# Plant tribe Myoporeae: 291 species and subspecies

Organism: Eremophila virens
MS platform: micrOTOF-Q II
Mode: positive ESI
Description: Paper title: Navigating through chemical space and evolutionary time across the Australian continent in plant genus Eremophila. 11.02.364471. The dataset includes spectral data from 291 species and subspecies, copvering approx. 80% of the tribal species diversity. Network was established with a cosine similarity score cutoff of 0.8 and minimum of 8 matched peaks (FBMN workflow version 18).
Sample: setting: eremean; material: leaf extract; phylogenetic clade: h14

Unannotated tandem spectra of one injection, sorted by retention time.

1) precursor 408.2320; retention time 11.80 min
391.2111 19
373.1961 17
331.1786 11
315.1874 12
314.1848 15
313.1790 47
299.1993 16
296.1726 22
295.1680 100
285.1801 12
281.1903 47
267.1760 24
257.1227 11
255.1757 10
253.1542 21
239.1550 14
239.1106 19
231.1280 7
226.1321 15
225.1272 77
215.1449 14
213.1266 9
211.1109 17
203.0650 11
197.1083 9
185.0901 9
183.0797 19
159.0787 10

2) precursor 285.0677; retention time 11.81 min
270.0547 10
243.0692 2
242.0601 10
167.0340 100
148.0471 2
147.0442 53
123.0450 3
119.0498 7
91.0545 3

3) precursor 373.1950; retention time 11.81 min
314.1873 15
313.1805 51
295.1732 35
277.1597 18
267.1742 27
257.1149 26
253.1533 26
253.1239 22
241.1245 16
239.1101 44
227.1147 14
226.1309 22
225.1289 100
213.1272 25
213.0915 13
212.1154 15
211.1112 45
199.1137 14
197.0963 46
196.0890 13
185.0963 27
183.0818 50
159.0874 19
157.0636 15
109.0991 21
95.0843 14
83.0484 19
69.0689 14

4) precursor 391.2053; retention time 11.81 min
331.1848 10
314.1904 9
313.1817 53
296.1796 11
295.1705 77
277.1601 21
267.1724 33
257.1164 10
253.1565 22
252.1440 9
241.1225 14
239.1063 26
231.1033 11
229.0915 10
226.1306 14
225.1263 100
213.0927 17
211.1100 31
203.0706 9
197.0939 30
196.0854 11
185.0968 14
183.0782 13
171.0799 13
159.0807 16
95.0875 14
83.0496 10
69.0690 9

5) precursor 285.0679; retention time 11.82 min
271.0601 6
270.0525 38
243.0610 7
242.0560 37
168.0404 5
167.0338 100
147.0440 45
145.0251 3
119.0472 17

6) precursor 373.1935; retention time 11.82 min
314.1852 18
313.1813 48
295.1685 35
277.1541 26
267.1715 14
253.1626 16
253.1225 17
243.0974 12
241.1218 12
239.1059 42
227.1035 15
226.1308 25
225.1270 100
224.1151 11
223.1094 13
213.1262 11
212.1136 16
211.1104 53
207.1131 17
199.1087 20
197.0930 62
196.0936 16
185.0983 20
183.0779 39
171.0804 26
159.0779 19
157.0640 20
83.0487 14

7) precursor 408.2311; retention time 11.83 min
391.2176 18
373.2058 26
331.1863 10
314.1878 13
313.1805 42
299.2036 9
296.1733 24
295.1706 100
281.1916 28
277.1568 16
267.1734 18
255.1747 10
253.1585 19
243.1387 9
239.1358 17
239.1086 24
229.0913 7
226.1346 13
225.1258 77
211.1102 18
203.0732 9
197.0936 8
187.1116 7
185.0875 7
183.0771 11
171.0757 7
159.0810 7
145.0720 8

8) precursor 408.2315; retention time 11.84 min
391.2141 17
374.2057 9
373.1993 32
355.1804 7
331.1873 13
314.1877 18
313.1796 49
299.1970 14
296.1711 25
295.1696 100
281.1899 20
277.1647 7
267.1779 10
257.1167 10
255.1754 7
253.1574 11
253.1258 17
243.1387 8
239.1102 11
231.1004 7
226.1318 9
225.1277 64
212.1212 6
211.1117 8
203.0694 10
197.0953 13
189.0510 7
183.0799 19

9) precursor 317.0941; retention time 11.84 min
257.1609 2
255.1905 3
252.0593 3
231.1024 3
227.1318 3
194.0477 3
193.0517 8
178.0548 8
177.0538 98
168.0390 12
167.0338 100
165.0503 3
163.0361 2
159.0864 3
153.0530 4
151.0718 4
151.0488 2
149.0630 4
147.1312 2
146.0369 5
145.0275 40
139.1138 4
137.0548 2
133.0995 3
125.0546 2
123.0427 3
117.0300 8
95.0423 3

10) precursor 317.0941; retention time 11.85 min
275.0819 2
193.0531 2
178.0574 7
177.0545 62
168.0373 10
167.0335 100
161.1270 2
153.0567 2
149.0577 4
146.0303 3
145.0284 25
137.0578 4
125.0219 2
117.0307 5

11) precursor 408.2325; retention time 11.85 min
392.2199 11
391.2125 19
374.2078 9
373.2056 23
355.1832 8
331.1965 9
314.1864 16
313.1823 55
299.2436 9
299.1991 10
296.1648 23
295.1712 100
281.1884 17
268.1828 9
267.1762 27
257.1196 10
253.1162 24
245.1146 9
241.1218 11
239.1112 22
231.1002 9
227.1042 9
226.1336 11
225.1263 72
203.0675 21
183.0770 13
145.0632 12
95.0847 8

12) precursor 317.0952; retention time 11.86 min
213.1288 3
193.0487 4
178.0593 4
177.0544 65
168.0359 8
167.0332 100
163.0395 3
149.0576 5
146.0322 3
145.0286 34
137.0582 3
125.0625 3
117.0329 3
